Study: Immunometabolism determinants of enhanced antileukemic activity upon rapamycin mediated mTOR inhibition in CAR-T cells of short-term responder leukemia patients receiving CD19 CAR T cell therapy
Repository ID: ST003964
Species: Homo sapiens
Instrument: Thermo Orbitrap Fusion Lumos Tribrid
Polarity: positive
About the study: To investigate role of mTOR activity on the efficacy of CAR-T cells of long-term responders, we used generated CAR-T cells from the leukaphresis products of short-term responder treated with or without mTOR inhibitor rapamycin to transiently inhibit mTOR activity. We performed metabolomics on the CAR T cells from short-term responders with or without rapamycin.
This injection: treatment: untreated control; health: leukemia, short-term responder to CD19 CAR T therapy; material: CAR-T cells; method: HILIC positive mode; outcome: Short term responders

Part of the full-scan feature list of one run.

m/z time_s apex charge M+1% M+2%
189.1124 65 4.1e5 - - -
79.0416 65 3.8e5 - - -
405.1590 65 3.8e5 - - -
510.4876 65 3.7e5 - - -
397.3675 65 3.3e5 - - -
415.3785 65 3.1e5 - - -
351.1805 65 3.0e5 - - -
245.1748 65 2.9e5 - - -
722.4467 65 2.7e5 - - -
350.3267 65 2.5e5 - - -
156.1383 65 2.5e5 - - -
199.1932 65 2.4e5 - - -
142.1227 65 2.3e5 - - -
506.4931 65 2.2e5 - - -
571.2222 65 2.0e5 - - -
181.1225 65 1.8e5 - - -
377.3255 65 1.7e5 - - -
354.3366 66 1.4e6 1 17 -
192.1384 66 1.0e6 - - -
259.1693 66 9.8e5 - - -
158.1539 66 8.1e5 - - -
256.2636 66 8.1e5 - - -
284.2950 66 7.6e5 - - -
387.3470 66 6.6e5 - - -
397.3316 66 6.5e5 - - -
149.0961 66 6.4e5 - - -
123.1168 66 5.2e5 - - -
371.3155 66 3.2e5 - - -
153.0911 66 2.3e5 - - -
111.1168 66 2.1e5 - - -
480.4258 66 1.9e5 - - -
452.3946 66 1.4e6 1 24 -
363.3104 66 1.2e6 - - -
285.2790 66 9.8e5 - - -
411.3471 66 8.3e5 - - -
249.2578 66 7.8e5 - - -
400.3058 66 3.5e5 - - -
97.1012 66 3.4e5 - - -
205.1434 66 3.4e5 - - -
222.1702 66 3.2e5 - - -
556.4417 66 2.9e5 - - -
471.3674 66 2.5e5 - - -
297.2790 66 2.4e5 - - -
330.2637 66 1.9e5 - - -
96.0889 66 1.6e5 - - -
159.0804 67 9.0e5 - - -
385.1774 67 8.8e5 - - -
438.3789 67 8.4e5 1 26 -
509.2799 67 8.3e5 1 41 -
247.0939 67 7.7e5 - - -
368.3157 67 4.9e5 - - -
137.1325 67 3.2e5 - - -
183.0783 67 2.8e5 - - -
195.1380 67 1.7e5 - - -
348.3109 68 1.2e6 - - -
407.3369 68 7.0e5 - - -
506.4048 68 6.4e5 - - -
156.1131 68 5.2e5 - - -
401.3262 68 4.2e5 - - -
444.3321 68 3.4e5 - - -
335.2947 68 3.4e5 - - -
468.2805 68 2.9e5 - - -
413.3261 68 2.7e5 - - -
435.3685 68 2.4e5 - - -
524.4518 68 2.2e5 - - -
417.3384 68 1.6e5 - - -
611.1569 68 7.3e5 - - -
523.2217 68 5.1e5 - - -
117.0699 68 4.8e5 - - -
245.2264 68 3.7e5 - - -
410.3479 68 3.4e5 - - -
181.0335 68 3.0e5 - - -
239.1062 68 2.8e5 - - -
235.2425 68 2.5e5 - - -
319.2996 68 2.4e5 - - -
137.0652 68 2.4e5 - - -
101.0597 68 1.9e5 - - -
165.9829 68 1.6e5 - - -
482.4050 69 1.1e6 1 32 -
263.2370 69 7.6e5 - - -
353.2677 69 6.7e5 - - -
500.2434 69 6.0e5 1 31 -
396.3318 69 3.5e5 - - -
326.1964 69 3.0e5 - - -
136.1121 69 2.7e5 - - -
126.1107 69 2.6e5 - - -
472.3989 69 2.0e5 - - -
286.2743 69 1.6e5 - - -
362.2899 69 1.1e6 - - -
179.0354 69 7.0e5 - - -
431.3505 69 5.7e5 - - -
399.3256 69 5.2e5 - - -
451.3627 69 5.2e5 - - -
106.0651 69 4.3e5 - - -
104.0620 69 4.1e5 - - -
117.0910 69 4.1e5 - - -
341.2683 69 4.0e5 - - -
488.3581 69 3.5e5 - - -
454.4250 69 3.4e5 - - -
115.0542 69 3.1e5 - - -
